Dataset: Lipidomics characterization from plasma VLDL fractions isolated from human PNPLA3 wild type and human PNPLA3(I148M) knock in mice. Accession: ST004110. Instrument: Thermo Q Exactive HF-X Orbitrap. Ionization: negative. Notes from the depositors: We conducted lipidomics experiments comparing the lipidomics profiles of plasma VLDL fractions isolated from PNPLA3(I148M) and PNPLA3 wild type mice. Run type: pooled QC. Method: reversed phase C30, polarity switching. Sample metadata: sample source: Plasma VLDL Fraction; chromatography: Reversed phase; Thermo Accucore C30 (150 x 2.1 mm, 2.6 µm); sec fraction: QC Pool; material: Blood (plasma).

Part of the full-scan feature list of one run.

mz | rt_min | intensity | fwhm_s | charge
525.491 | 23.77 | 1.0e5 | 60 | -
552.545 | 23.77 | 1.0e5 | 57 | -
1011.872 | 23.77 | 9.8e4 | 8 | -
624.603 | 23.77 | 9.4e4 | 14 | -
226.963 | 23.77 | 9.1e4 | 14 | -
901.934 | 23.78 | 1.3e5 | 17 | -
860.591 | 23.79 | 1.1e5 | 52 | -
394.976 | 23.79 | 1.1e5 | 39 | -
854.962 | 23.79 | 1.1e5 | 26 | -
590.832 | 23.79 | 1.0e5 | 11 | -
710.648 | 23.79 | 9.9e4 | 10 | -
315.143 | 23.79 | 9.2e4 | 24 | -
248.945 | 23.80 | 3.5e5 | 10 | -
389.078 | 23.80 | 1.2e5 | 23 | -
793.630 | 23.80 | 1.2e5 | 55 | -
843.593 | 23.80 | 9.1e4 | 8 | -
580.576 | 23.81 | 1.0e5 | 17 | -
709.674 | 23.82 | 2.1e5 | 13 | -
288.140 | 23.83 | 9.5e4 | 11 | -
708.697 | 23.83 | 9.0e4 | 12 | -
225.125 | 23.85 | 1.3e5 | 7 | -
508.869 | 23.85 | 1.0e5 | 11 | -
245.989 | 23.85 | 1.0e5 | 5 | -
226.964 | 23.86 | 1.2e5 | 13 | -
285.967 | 23.86 | 1.0e5 | 13 | -
301.526 | 23.86 | 9.6e4 | 13 | -
267.010 | 23.86 | 9.1e4 | 45 | -
542.486 | 23.86 | 3.0e5 | 59 | -
864.847 | 23.86 | 1.8e5 | 64 | -
727.649 | 23.86 | 9.8e4 | 15 | -
581.554 | 23.87 | 1.1e5 | 8 | -
736.586 | 23.87 | 1.1e5 | 27 | -
444.973 | 23.87 | 1.0e5 | 15 | -
384.948 | 23.87 | 1.0e5 | 21 | -
652.634 | 23.89 | 1.3e5 | 3 | -
1155.038 | 23.89 | 9.1e4 | 4 | -
318.086 | 23.89 | 9.0e4 | 38 | -
250.161 | 23.90 | 1.2e5 | 53 | -
727.601 | 23.90 | 1.1e5 | 14 | -
581.533 | 23.90 | 1.1e5 | 16 | -
845.871 | 23.90 | 1.0e5 | 17 | -
373.295 | 23.90 | 9.6e4 | 4 | -
948.941 | 23.91 | 1.1e5 | 30 | -
714.625 | 23.92 | 9.8e4 | 14 | -
378.919 | 23.93 | 1.1e5 | 71 | -
239.129 | 23.93 | 1.0e5 | 29 | -
462.323 | 23.93 | 9.7e4 | 8 | -
719.587 | 23.93 | 9.3e4 | 11 | -
609.586 | 23.94 | 1.1e5 | 3 | -
313.047 | 23.94 | 1.1e5 | 42 | -
516.919 | 23.95 | 3.2e5 | 306 | -
849.828 | 23.96 | 1.0e5 | 8 | 1
887.918 | 23.97 | 1.0e5 | 14 | -
757.648 | 23.97 | 9.8e4 | 21 | -
713.621 | 23.97 | 1.9e5 | 123 | -
854.962 | 23.97 | 1.1e5 | 5 | -
300.976 | 23.98 | 1.3e5 | 15 | -
553.523 | 23.98 | 1.0e5 | 82 | -
247.794 | 23.98 | 9.3e4 | 12 | -
803.824 | 23.99 | 1.2e5 | 55 | -
819.818 | 23.99 | 1.1e5 | 16 | -
744.599 | 24.00 | 9.1e4 | 5 | -
277.145 | 24.01 | 1.1e5 | 4 | -
845.871 | 24.01 | 1.0e5 | 12 | -
794.768 | 24.03 | 1.2e5 | 7 | -
510.882 | 24.03 | 9.9e4 | 36 | -
578.870 | 24.03 | 9.0e4 | 8 | -
248.827 | 24.04 | 1.2e5 | 40 | -
398.373 | 24.04 | 9.2e4 | 4 | -
285.967 | 24.04 | 9.2e4 | 19 | -
257.125 | 24.04 | 1.1e5 | 47 | -
315.143 | 24.04 | 1.0e5 | 9 | -
584.841 | 24.04 | 9.6e4 | 28 | -
736.586 | 24.05 | 1.1e5 | 37 | -
286.116 | 24.05 | 9.6e4 | 15 | -
249.439 | 24.05 | 9.5e4 | 6 | -
222.969 | 24.06 | 3.3e5 | 482 | -
249.009 | 24.06 | 1.7e5 | 7 | -
249.002 | 24.07 | 3.6e5 | 12 | -
253.145 | 24.07 | 3.1e5 | 234 | -
484.955 | 24.07 | 1.8e5 | 61 | -
609.564 | 24.07 | 1.3e5 | 15 | -
929.967 | 24.07 | 9.6e4 | 5 | -
524.513 | 24.08 | 1.3e5 | 4 | -
494.971 | 24.08 | 1.2e5 | 64 | -
383.353 | 24.08 | 1.2e5 | 61 | -
608.607 | 24.08 | 9.5e4 | 5 | -
315.082 | 24.08 | 9.0e4 | 7 | -
538.529 | 24.08 | 1.2e5 | 135 | -
216.981 | 24.08 | 1.0e5 | 27 | -
920.909 | 24.09 | 1.0e5 | 41 | -
262.124 | 24.09 | 9.6e4 | 18 | -
384.084 | 24.10 | 1.1e5 | 18 | -
248.924 | 24.10 | 9.6e4 | 4 | -
225.122 | 24.11 | 1.4e5 | 6 | -
512.477 | 24.11 | 1.2e5 | 41 | -
506.873 | 24.11 | 1.0e5 | 35 | -
892.878 | 24.11 | 1.7e5 | 22 | -
264.934 | 24.11 | 1.2e5 | 66 | -
344.091 | 24.12 | 1.1e5 | 15 | -
865.849 | 24.12 | 1.0e5 | 6 | -
258.121 | 24.13 | 1.0e5 | 9 | -
245.989 | 24.13 | 9.8e4 | 24 | -
744.599 | 24.13 | 9.6e4 | 9 | -
345.264 | 24.13 | 9.1e4 | 6 | -
282.098 | 24.14 | 9.4e4 | 13 | -
719.587 | 24.15 | 1.0e5 | 8 | -
460.892 | 24.16 | 1.0e5 | 29 | -
225.125 | 24.17 | 1.6e5 | 9 | -
277.145 | 24.17 | 1.0e5 | 13 | -
915.950 | 24.17 | 1.0e5 | 62 | -
714.625 | 24.17 | 9.4e4 | 10 | -
849.827 | 24.17 | 9.1e4 | 22 | -
859.887 | 24.18 | 1.2e5 | 5 | -
444.973 | 24.18 | 1.1e5 | 78 | -
490.962 | 24.18 | 9.9e4 | 7 | -
1127.008 | 24.18 | 9.7e4 | 9 | -
201.113 | 24.18 | 1.1e5 | 22 | -
231.049 | 24.18 | 9.3e4 | 6 | -
362.940 | 24.19 | 9.6e4 | 8 | -
1098.977 | 24.20 | 1.2e5 | 41 | -
371.169 | 24.20 | 1.0e5 | 99 | -
361.148 | 24.21 | 9.6e4 | 22 | -
229.916 | 24.21 | 9.2e4 | 17 | -
248.830 | 24.22 | 1.3e5 | 16 | -
791.787 | 24.22 | 1.2e5 | 30 | -
249.117 | 24.22 | 1.2e5 | 18 | -
809.786 | 24.22 | 1.0e5 | 45 | -
766.737 | 24.22 | 1.0e5 | 34 | -
226.962 | 24.23 | 1.0e5 | 8 | -
831.855 | 24.24 | 9.8e4 | 15 | -
248.937 | 24.25 | 1.3e5 | 4 | -
225.128 | 24.25 | 1.3e5 | 5 | -
300.976 | 24.25 | 1.1e5 | 11 | -
708.697 | 24.26 | 9.6e4 | 13 | -
943.981 | 24.26 | 9.2e4 | 16 | -
496.483 | 24.27 | 1.4e5 | 30 | -
439.889 | 24.28 | 1.0e5 | 48 | -
710.677 | 24.29 | 1.2e5 | 25 | -
427.156 | 24.29 | 1.0e5 | 14 | -
286.116 | 24.29 | 1.1e5 | 11 | -
624.603 | 24.29 | 1.1e5 | 25 | -
248.949 | 24.30 | 2.6e5 | 33 | -
536.864 | 24.31 | 2.0e5 | 137 | -
572.822 | 24.31 | 9.6e4 | 28 | -
358.086 | 24.31 | 9.3e4 | 13 | -
814.602 | 24.32 | 2.0e5 | 15 | -
273.120 | 24.32 | 1.5e5 | 14 | -
204.940 | 24.32 | 1.1e5 | 19 | -
345.983 | 24.32 | 1.0e5 | 19 | -
248.937 | 24.33 | 1.4e5 | 5 | -
1011.873 | 24.33 | 1.0e5 | 6 | -
847.850 | 24.33 | 1.0e5 | 7 | -
548.883 | 24.33 | 9.0e4 | 23 | -
249.009 | 24.33 | 1.4e5 | 6 | -
472.407 | 24.33 | 1.2e5 | 20 | -
737.582 | 24.33 | 1.0e5 | 10 | -
339.200 | 24.33 | 9.1e4 | 4 | -
225.126 | 24.34 | 1.4e5 | 15 | -
710.648 | 24.35 | 1.1e5 | 41 | -
821.797 | 24.36 | 1.1e5 | 35 | -
315.103 | 24.36 | 9.5e4 | 15 | -
457.389 | 24.37 | 3.6e5 | 150 | -
585.535 | 24.37 | 2.3e5 | 138 | -
242.176 | 24.37 | 2.3e5 | 10 | -
311.169 | 24.37 | 1.8e5 | 66 | -
301.526 | 24.37 | 9.2e4 | 23 | -
458.895 | 24.38 | 1.7e5 | 30 | -
362.876 | 24.38 | 1.1e5 | 30 | -
901.934 | 24.38 | 1.1e5 | 16 | -
497.421 | 24.38 | 1.1e5 | 115 | -
486.952 | 24.38 | 1.0e5 | 9 | -
471.943 | 24.38 | 1.0e5 | 3 | -
331.113 | 24.39 | 9.1e4 | 8 | -
873.901 | 24.42 | 1.1e5 | 6 | -
317.966 | 24.42 | 9.7e4 | 33 | -
743.596 | 24.43 | 1.9e5 | 61 | -
443.373 | 24.43 | 1.2e5 | 9 | -
384.948 | 24.43 | 9.7e4 | 38 | -
791.787 | 24.43 | 1.2e5 | 13 | -
358.086 | 24.43 | 9.2e4 | 4 | -
215.165 | 24.43 | 9.1e4 | 3 | -
482.958 | 24.44 | 2.1e5 | 48 | -
494.853 | 24.45 | 1.1e5 | 15 | -
462.323 | 24.45 | 9.5e4 | 30 | -
736.728 | 24.45 | 9.4e4 | 10 | -
241.144 | 24.45 | 9.0e4 | 18 | -
276.104 | 24.46 | 1.0e5 | 57 | -
781.755 | 24.47 | 9.8e4 | 5 | -
506.897 | 24.47 | 2.7e5 | 152 | -
466.945 | 24.47 | 1.4e5 | 17 | -
819.818 | 24.47 | 9.7e4 | 7 | -
384.084 | 24.48 | 1.3e5 | 25 | -
497.459 | 24.48 | 1.0e5 | 12 | -
412.388 | 24.48 | 9.5e4 | 4 | -
225.130 | 24.49 | 1.3e5 | 4 | -
286.116 | 24.49 | 1.1e5 | 11 | -
609.565 | 24.49 | 1.0e5 | 6 | -
229.916 | 24.49 | 9.7e4 | 19 | -
680.665 | 24.49 | 9.1e4 | 26 | -
308.916 | 24.49 | 9.1e4 | 7 | -
262.124 | 24.50 | 1.1e5 | 6 | -
267.010 | 24.50 | 1.0e5 | 22 | -
341.158 | 24.50 | 9.7e4 | 22 | -
309.171 | 24.50 | 9.1e4 | 2 | -
243.060 | 24.50 | 1.1e5 | 22 | -
915.950 | 24.51 | 1.1e5 | 10 | -
470.939 | 24.52 | 2.4e5 | 55 | -
947.937 | 24.52 | 1.3e5 | 52 | -
529.473 | 24.53 | 2.7e5 | 64 | -
737.703 | 24.53 | 2.0e5 | 138 | -
817.839 | 24.54 | 1.1e5 | 26 | -
249.120 | 24.54 | 9.9e4 | 9 | -
457.167 | 24.54 | 9.7e4 | 19 | -
248.826 | 24.54 | 9.6e4 | 6 | -
202.918 | 24.55 | 9.0e4 | 21 | -
518.916 | 24.56 | 3.3e5 | 151 | -
1126.004 | 24.56 | 1.4e5 | 62 | -
540.509 | 24.56 | 9.9e4 | 11 | -
836.815 | 24.57 | 2.6e5 | 22 | -
919.906 | 24.57 | 1.9e5 | 40 | -
714.625 | 24.57 | 1.2e5 | 22 | -
333.938 | 24.57 | 1.1e5 | 19 | -
572.822 | 24.57 | 9.4e4 | 3 | -
538.861 | 24.57 | 2.5e5 | 282 | -
225.130 | 24.57 | 1.3e5 | 3 | -
957.997 | 24.57 | 1.1e5 | 20 | -
761.776 | 24.57 | 1.0e5 | 30 | -
258.121 | 24.57 | 9.5e4 | 20 | -
248.949 | 24.58 | 2.4e5 | 4 | -
594.593 | 24.58 | 1.1e5 | 8 | -
1127.007 | 24.59 | 1.1e5 | 10 | -
557.504 | 24.60 | 2.5e5 | 139 | -
798.607 | 24.60 | 1.6e5 | 17 | -
249.116 | 24.60 | 1.2e5 | 23 | -
781.754 | 24.60 | 1.1e5 | 6 | -
304.127 | 24.60 | 9.1e4 | 10 | -
472.911 | 24.61 | 1.0e5 | 3 | -
225.125 | 24.61 | 1.5e5 | 4 | -
490.859 | 24.61 | 1.2e5 | 52 | -
738.706 | 24.63 | 1.4e5 | 9 | -
809.786 | 24.63 | 1.1e5 | 11 | -
375.164 | 24.63 | 9.2e4 | 46 | -
248.932 | 24.64 | 1.1e5 | 2 | -
468.451 | 24.65 | 1.5e5 | 10 | -
506.872 | 24.65 | 1.1e5 | 60 | -
594.964 | 24.65 | 9.5e4 | 16 | -
766.737 | 24.65 | 9.3e4 | 8 | -
566.561 | 24.65 | 9.0e4 | 22 | -
225.130 | 24.66 | 1.2e5 | 4 | -
525.452 | 24.66 | 1.1e5 | 92 | -
763.756 | 24.66 | 1.1e5 | 30 | -
400.109 | 24.66 | 1.0e5 | 10 | -
609.565 | 24.66 | 1.0e5 | 6 | -
474.908 | 24.66 | 9.9e4 | 4 | -
948.940 | 24.66 | 9.0e4 | 21 | -
552.877 | 24.67 | 3.3e5 | 150 | -
294.179 | 24.67 | 1.5e5 | 45 | -
794.768 | 24.67 | 1.0e5 | 6 | -
246.121 | 24.67 | 9.3e4 | 21 | -
554.874 | 24.68 | 2.3e5 | 97 | -
652.634 | 24.68 | 1.1e5 | 30 | -
300.976 | 24.68 | 9.0e4 | 17 | -
469.427 | 24.68 | 1.0e5 | 39 | -
598.549 | 24.69 | 2.6e5 | 109 | -
731.623 | 24.69 | 2.4e5 | 114 | -
331.113 | 24.69 | 9.7e4 | 30 | -
540.858 | 24.70 | 2.3e5 | 24 | -
490.962 | 24.70 | 1.1e5 | 61 | -
318.086 | 24.70 | 1.0e5 | 29 | -
225.125 | 24.71 | 1.3e5 | 4 | -
775.792 | 24.72 | 9.2e4 | 16 | -
248.937 | 24.72 | 1.9e5 | 4 | -
744.599 | 24.72 | 1.3e5 | 38 | -
710.649 | 24.72 | 1.2e5 | 9 | -
797.604 | 24.73 | 2.5e5 | 83 | -
714.625 | 24.74 | 1.1e5 | 40 | -
781.755 | 24.75 | 1.4e5 | 8 | -
362.941 | 24.75 | 1.2e5 | 27 | -
1011.872 | 24.75 | 9.8e4 | 8 | -
873.902 | 24.75 | 9.4e4 | 4 | -
514.455 | 24.75 | 3.3e5 | 147 | -
428.963 | 24.75 | 2.8e5 | 113 | -
654.612 | 24.75 | 1.6e5 | 38 | -
284.943 | 24.76 | 1.2e5 | 18 | -
1155.038 | 24.76 | 9.3e4 | 10 | -
480.959 | 24.76 | 9.1e4 | 4 | -
1127.007 | 24.77 | 9.8e4 | 5 | -
512.477 | 24.78 | 9.9e4 | 20 | -
504.878 | 24.78 | 9.7e4 | 20 | -
225.129 | 24.79 | 1.2e5 | 4 | -
819.818 | 24.79 | 1.1e5 | 3 | -
226.965 | 24.79 | 1.7e5 | 26 | -
568.540 | 24.79 | 1.1e5 | 47 | -
838.948 | 24.79 | 1.0e5 | 6 | -
920.909 | 24.80 | 1.3e5 | 68 | -
486.952 | 24.80 | 1.1e5 | 38 | -
456.415 | 24.80 | 9.3e4 | 8 | -
500.907 | 24.81 | 1.5e5 | 60 | -
249.120 | 24.82 | 1.1e5 | 28 | -
200.919 | 24.82 | 1.0e5 | 64 | -
710.677 | 24.82 | 1.0e5 | 5 | -
497.459 | 24.83 | 9.9e4 | 12 | -
262.124 | 24.83 | 9.1e4 | 17 | -
304.126 | 24.83 | 1.0e5 | 16 | -
215.128 | 24.83 | 9.7e4 | 29 | -
358.086 | 24.83 | 9.5e4 | 26 | -
504.900 | 24.85 | 3.9e5 | 291 | -
344.091 | 24.85 | 1.1e5 | 34 | -
1069.942 | 24.86 | 1.1e5 | 7 | -
596.572 | 24.86 | 9.9e4 | 14 | -
245.989 | 24.86 | 9.7e4 | 13 | -
248.831 | 24.86 | 1.2e5 | 8 | -
342.053 | 24.86 | 9.0e4 | 11 | -
325.184 | 24.87 | 1.9e5 | 43 | -
542.855 | 24.87 | 1.2e5 | 124 | -
1126.005 | 24.87 | 1.2e5 | 19 | -
831.856 | 24.87 | 9.0e4 | 5 | 1
249.002 | 24.88 | 3.9e5 | 18 | -
609.565 | 24.88 | 1.1e5 | 12 | -
462.323 | 24.88 | 9.4e4 | 3 | -
276.104 | 24.89 | 9.9e4 | 43 | -
248.949 | 24.90 | 2.9e5 | 15 | -
225.124 | 24.90 | 1.4e5 | 11 | -
819.819 | 24.90 | 1.1e5 | 8 | -
484.446 | 24.90 | 1.0e5 | 27 | -
543.027 | 24.91 | 3.6e5 | 118 | -
1098.978 | 24.91 | 1.2e5 | 8 | -
859.887 | 24.91 | 1.1e5 | 21 | -
248.997 | 24.92 | 4.0e5 | 75 | -
581.533 | 24.92 | 1.4e5 | 63 | -
793.765 | 24.92 | 1.4e5 | 81 | -
262.990 | 24.92 | 1.0e5 | 3 | -
502.903 | 24.93 | 3.4e5 | 310 | -
249.009 | 24.93 | 2.3e5 | 4 | -
613.566 | 24.93 | 2.3e5 | 56 | -
248.828 | 24.93 | 1.4e5 | 51 | -
566.561 | 24.93 | 1.2e5 | 7 | -
1011.871 | 24.93 | 1.1e5 | 5 | -
548.883 | 24.93 | 1.1e5 | 27 | -
297.153 | 24.93 | 1.0e5 | 4 | -
514.922 | 24.94 | 1.4e5 | 63 | -
710.649 | 24.94 | 1.2e5 | 11 | -
821.797 | 24.94 | 1.1e5 | 36 | -
873.902 | 24.94 | 1.0e5 | 12 | -
225.129 | 24.94 | 1.0e5 | 4 | -
443.373 | 24.94 | 1.0e5 | 14 | -
318.086 | 24.94 | 9.0e4 | 8 | -
412.388 | 24.94 | 9.0e4 | 15 | -
227.115 | 24.95 | 9.2e4 | 23 | -
378.919 | 24.97 | 1.1e5 | 15 | -
553.483 | 24.97 | 1.1e5 | 6 | -
803.823 | 24.97 | 9.8e4 | 6 | -
341.158 | 24.97 | 1.1e5 | 21 | -
221.154 | 24.98 | 1.3e5 | 39 | -
813.599 | 24.99 | 3.6e5 | 106 | -
735.725 | 24.99 | 1.1e5 | 12 | -
1097.973 | 24.99 | 1.1e5 | 27 | -
1029.874 | 24.99 | 1.0e5 | 30 | -
744.599 | 24.99 | 9.3e4 | 5 | -
288.140 | 24.99 | 9.1e4 | 14 | -
300.082 | 25.00 | 1.3e5 | 30 | -
279.121 | 25.00 | 1.1e5 | 2 | -
552.545 | 25.00 | 1.1e5 | 55 | -
550.880 | 25.01 | 2.6e5 | 126 | -
901.934 | 25.01 | 1.1e5 | 7 | -
747.761 | 25.01 | 1.0e5 | 10 | -
525.452 | 25.01 | 1.0e5 | 19 | -
471.404 | 25.01 | 3.2e5 | 149 | -
220.878 | 25.01 | 1.2e5 | 5 | -
512.478 | 25.01 | 1.0e5 | 19 | -
653.609 | 25.02 | 3.5e5 | 149 | -
507.208 | 25.02 | 1.8e5 | 65 | -
572.822 | 25.02 | 1.2e5 | 8 | -
285.967 | 25.02 | 1.1e5 | 13 | -
402.985 | 25.02 | 9.3e4 | 10 | -
429.357 | 25.03 | 1.6e5 | 26 | -
284.943 | 25.03 | 1.3e5 | 20 | -
594.964 | 25.03 | 1.0e5 | 7 | -
624.603 | 25.03 | 9.6e4 | 17 | -
430.974 | 25.03 | 9.2e4 | 9 | -
863.844 | 25.04 | 2.7e5 | 149 | -
501.441 | 25.04 | 1.4e5 | 11 | -
208.072 | 25.04 | 9.9e4 | 10 | -
915.950 | 25.04 | 1.1e5 | 23 | -
588.835 | 25.05 | 1.5e5 | 18 | -
225.125 | 25.07 | 1.4e5 | 7 | -
809.787 | 25.07 | 9.8e4 | 8 | -
596.572 | 25.07 | 9.2e4 | 12 | -
508.868 | 25.08 | 1.2e5 | 22 | -
378.918 | 25.08 | 1.2e5 | 7 | -
229.916 | 25.08 | 1.2e5 | 16 | -
1127.007 | 25.08 | 1.1e5 | 21 | 1
439.889 | 25.08 | 1.1e5 | 4 | -
426.404 | 25.08 | 1.0e5 | 37 | -
540.509 | 25.08 | 1.0e5 | 14 | -
274.977 | 25.08 | 1.1e5 | 4 | -
469.426 | 25.08 | 1.1e5 | 6 | -
791.787 | 25.08 | 1.0e5 | 7 | -
819.818 | 25.08 | 9.6e4 | 4 | -
